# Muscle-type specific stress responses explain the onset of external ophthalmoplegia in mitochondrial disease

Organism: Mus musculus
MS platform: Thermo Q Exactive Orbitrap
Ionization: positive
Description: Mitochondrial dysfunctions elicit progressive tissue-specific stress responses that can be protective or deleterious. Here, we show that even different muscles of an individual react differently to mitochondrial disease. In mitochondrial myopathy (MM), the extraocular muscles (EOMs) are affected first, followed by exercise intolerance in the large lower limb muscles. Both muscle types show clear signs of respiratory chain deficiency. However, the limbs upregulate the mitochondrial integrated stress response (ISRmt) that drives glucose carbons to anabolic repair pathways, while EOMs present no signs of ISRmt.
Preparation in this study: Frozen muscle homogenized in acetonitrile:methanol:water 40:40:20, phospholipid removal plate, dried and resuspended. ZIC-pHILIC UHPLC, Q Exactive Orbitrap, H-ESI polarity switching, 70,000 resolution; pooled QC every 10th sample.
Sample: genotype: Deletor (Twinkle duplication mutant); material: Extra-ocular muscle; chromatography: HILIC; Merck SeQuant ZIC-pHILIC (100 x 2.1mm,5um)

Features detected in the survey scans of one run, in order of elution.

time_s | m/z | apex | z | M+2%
177 | 232.227 | 1.3e6 | 1 | -
177 | 75.100 | 4.2e5 | - | -
177 | 212.164 | 4.1e5 | - | -
177 | 111.080 | 3.4e5 | - | -
177 | 60.045 | 3.3e5 | - | -
177 | 164.070 | 2.2e5 | - | -
178 | 218.222 | 1.1e6 | - | -
178 | 219.209 | 5.5e5 | - | -
178 | 86.060 | 5.1e5 | - | -
178 | 93.055 | 4.4e5 | - | -
178 | 130.050 | 3.2e5 | - | -
178 | 533.325 | 3.1e5 | - | -
178 | 243.684 | 3.0e5 | - | -
178 | 139.123 | 3.0e5 | - | -
178 | 213.123 | 1.8e5 | - | -
179 | 224.185 | 2.4e5 | - | -
179 | 198.025 | 2.0e5 | - | -
179 | 153.127 | 1.9e5 | - | -
180 | 246.232 | 4.4e5 | - | -
180 | 191.103 | 3.0e5 | - | -
180 | 110.096 | 2.5e5 | - | -
180 | 225.131 | 2.3e5 | - | -
180 | 246.260 | 2.3e5 | - | -
180 | 246.134 | 2.2e5 | - | -
180 | 229.199 | 2.0e5 | - | -
180 | 296.207 | 1.9e5 | - | -
180 | 301.113 | 1.6e5 | - | -
181 | 102.091 | 1.5e6 | - | -
181 | 148.060 | 6.8e5 | - | -
181 | 159.065 | 3.3e5 | - | -
181 | 196.154 | 3.1e5 | - | -
181 | 99.044 | 3.0e5 | - | -
181 | 218.297 | 2.4e5 | - | -
181 | 446.259 | 2.2e5 | - | -
181 | 189.123 | 1.9e5 | - | -
181 | 279.159 | 1.8e5 | - | -
181 | 113.060 | 1.7e5 | - | -
181 | 137.071 | 1.7e5 | - | -
182 | 322.141 | 7.3e5 | - | -
182 | 172.116 | 5.1e5 | - | -
182 | 82.065 | 3.9e5 | - | -
182 | 183.030 | 3.7e5 | - | -
182 | 320.096 | 3.3e5 | - | -
182 | 71.049 | 2.5e5 | - | -
182 | 97.991 | 2.3e5 | - | -
182 | 253.155 | 2.2e5 | - | -
182 | 75.044 | 2.1e5 | - | -
182 | 148.076 | 1.9e5 | - | -
182 | 125.096 | 1.9e5 | - | -
182 | 146.060 | 1.5e5 | - | -
182 | 127.087 | 1.4e5 | - | -
184 | 226.084 | 1.3e6 | - | -
184 | 144.982 | 7.4e5 | - | -
184 | 176.092 | 6.7e5 | - | -
184 | 164.092 | 2.7e5 | - | -
184 | 149.023 | 2.4e5 | - | -
184 | 218.102 | 2.4e5 | - | -
184 | 383.399 | 2.1e5 | - | -
184 | 264.108 | 1.6e5 | - | -
184 | 159.113 | 1.6e5 | - | -
184 | 163.075 | 1.4e5 | - | -
185 | 401.177 | 6.4e5 | - | -
185 | 123.040 | 4.1e5 | - | -
185 | 336.157 | 2.8e5 | - | -
186 | 182.029 | 9.1e5 | - | -
186 | 150.112 | 5.2e5 | - | -
186 | 136.076 | 2.8e5 | - | -
186 | 141.055 | 2.5e5 | - | -
186 | 140.143 | 2.2e5 | - | -
186 | 131.085 | 1.7e5 | - | -
186 | 218.180 | 1.5e5 | - | -
186 | 253.128 | 1.4e5 | - | -
187 | 132.102 | 1.0e6 | - | -
187 | 72.081 | 6.2e5 | - | -
187 | 298.097 | 3.4e5 | - | -
187 | 304.202 | 3.4e5 | - | -
187 | 140.071 | 2.2e5 | - | -
187 | 229.071 | 2.1e5 | - | -
187 | 225.148 | 2.1e5 | - | -
187 | 261.225 | 2.1e5 | - | -
187 | 191.128 | 1.7e5 | - | -
188 | 214.090 | 6.4e5 | - | -
188 | 110.060 | 6.3e5 | - | -
188 | 223.056 | 5.3e5 | - | -
188 | 218.193 | 2.8e5 | - | -
188 | 113.107 | 2.8e5 | - | -
188 | 185.092 | 2.0e5 | - | -
188 | 98.060 | 1.6e5 | - | -
188 | 117.102 | 1.4e5 | - | -
188 | 183.138 | 1.3e5 | - | -
188 | 284.197 | 1.1e5 | - | -
189 | 194.085 | 1.4e6 | 1 | -
189 | 192.170 | 5.1e5 | - | -
189 | 146.980 | 3.5e5 | - | -
189 | 167.070 | 2.0e5 | - | -
189 | 359.316 | 1.5e5 | - | -
189 | 536.164 | 1.3e5 | - | -
191 | 327.008 | 5.1e5 | - | -
191 | 95.060 | 1.7e5 | - | -
191 | 141.102 | 1.4e5 | - | -
192 | 234.077 | 6.1e5 | - | -
192 | 164.067 | 1.6e5 | - | -
193 | 90.091 | 2.3e5 | - | -
193 | 247.117 | 1.5e5 | - | -
193 | 336.326 | 1.3e5 | - | -
193 | 315.158 | 1.3e5 | - | -
193 | 164.070 | 1.2e5 | - | -
193 | 199.169 | 1.2e5 | - | -
194 | 224.128 | 1.3e6 | - | -
194 | 250.051 | 8.2e5 | - | -
194 | 61.040 | 4.0e5 | - | -
194 | 58.065 | 3.5e5 | - | -
194 | 361.196 | 2.4e5 | - | -
194 | 118.082 | 2.0e5 | - | -
194 | 145.097 | 1.7e5 | - | -
194 | 168.138 | 1.3e5 | - | -
194 | 244.154 | 1.2e5 | - | -
194 | 111.092 | 1.2e5 | - | -
194 | 229.199 | 9.4e4 | - | -
195 | 136.062 | 2.1e5 | - | -
195 | 89.071 | 1.8e5 | - | -
195 | 192.144 | 1.7e5 | - | -
195 | 242.100 | 1.3e5 | - | -
196 | 139.018 | 4.5e5 | - | -
196 | 166.107 | 3.8e5 | - | -
196 | 184.097 | 1.9e5 | - | -
196 | 238.143 | 1.8e5 | - | -
196 | 209.068 | 1.7e5 | - | -
198 | 247.240 | 2.7e5 | - | -
198 | 257.134 | 1.9e5 | - | -
198 | 218.128 | 1.5e5 | - | -
198 | 336.201 | 1.3e5 | - | -
199 | 135.080 | 1.3e5 | - | -
199 | 484.229 | 1.0e5 | - | -
200 | 402.233 | 1.8e5 | - | -
201 | 306.264 | 1.4e5 | - | -
201 | 166.094 | 1.3e5 | - | -
201 | 180.159 | 1.2e5 | - | -
202 | 115.123 | 1.5e5 | - | -
202 | 235.154 | 1.3e5 | - | -
203 | 82.053 | 1.9e6 | - | -
203 | 149.081 | 2.1e5 | - | -
203 | 112.087 | 1.9e5 | - | -
203 | 211.096 | 1.5e5 | - | -
203 | 218.240 | 1.4e5 | - | -
205 | 208.064 | 1.6e6 | - | -
205 | 192.152 | 5.8e5 | - | -
205 | 233.230 | 2.2e5 | - | -
205 | 228.159 | 2.1e5 | - | -
205 | 284.197 | 1.7e5 | - | -
205 | 67.029 | 1.6e5 | - | -
205 | 131.162 | 1.5e5 | - | -
205 | 197.081 | 1.3e5 | - | -
205 | 95.024 | 1.2e5 | - | -
206 | 248.141 | 3.9e5 | - | -
206 | 371.315 | 1.9e5 | - | -
206 | 163.075 | 1.0e5 | - | -
207 | 123.050 | 4.5e5 | - | -
208 | 219.209 | 9.0e5 | - | -
208 | 121.101 | 1.0e5 | - | -
209 | 69.070 | 8.0e5 | - | -
209 | 254.115 | 3.9e5 | - | -
209 | 218.245 | 2.5e5 | - | -
209 | 218.301 | 2.1e5 | - | -
209 | 182.165 | 1.8e5 | - | -
209 | 73.016 | 1.7e5 | - | -
209 | 347.226 | 1.6e5 | - | -
209 | 217.155 | 1.4e5 | - | -
209 | 218.185 | 1.3e5 | - | -
209 | 161.092 | 1.2e5 | - | -
209 | 91.668 | 8.9e4 | - | -
210 | 210.149 | 8.6e5 | - | -
210 | 224.185 | 1.2e5 | - | -
210 | 159.113 | 8.8e4 | - | -
211 | 218.197 | 8.8e5 | - | -
211 | 182.081 | 1.4e5 | - | -
211 | 210.059 | 1.3e5 | - | -
211 | 280.139 | 1.2e5 | - | -
213 | 74.060 | 8.7e5 | - | -
213 | 151.075 | 5.0e5 | - | -
213 | 207.123 | 3.4e5 | - | -
213 | 176.164 | 3.2e5 | - | -
213 | 358.207 | 2.8e5 | - | -
213 | 224.149 | 2.6e5 | - | -
213 | 218.553 | 1.6e5 | - | -
213 | 420.161 | 1.6e5 | - | -
213 | 129.102 | 1.3e5 | - | -
213 | 214.155 | 1.2e5 | - | -
213 | 145.097 | 1.2e5 | - | -
213 | 170.081 | 1.0e5 | - | -
214 | 200.201 | 1.0e6 | 1 | -
214 | 56.050 | 3.7e5 | - | -
214 | 180.069 | 3.6e5 | - | -
214 | 169.097 | 1.8e5 | - | -
214 | 260.149 | 1.4e5 | - | -
214 | 146.060 | 1.3e5 | - | -
215 | 169.086 | 1.4e6 | - | -
215 | 204.123 | 1.4e6 | - | -
215 | 187.096 | 1.3e6 | - | -
215 | 232.154 | 4.7e5 | - | -
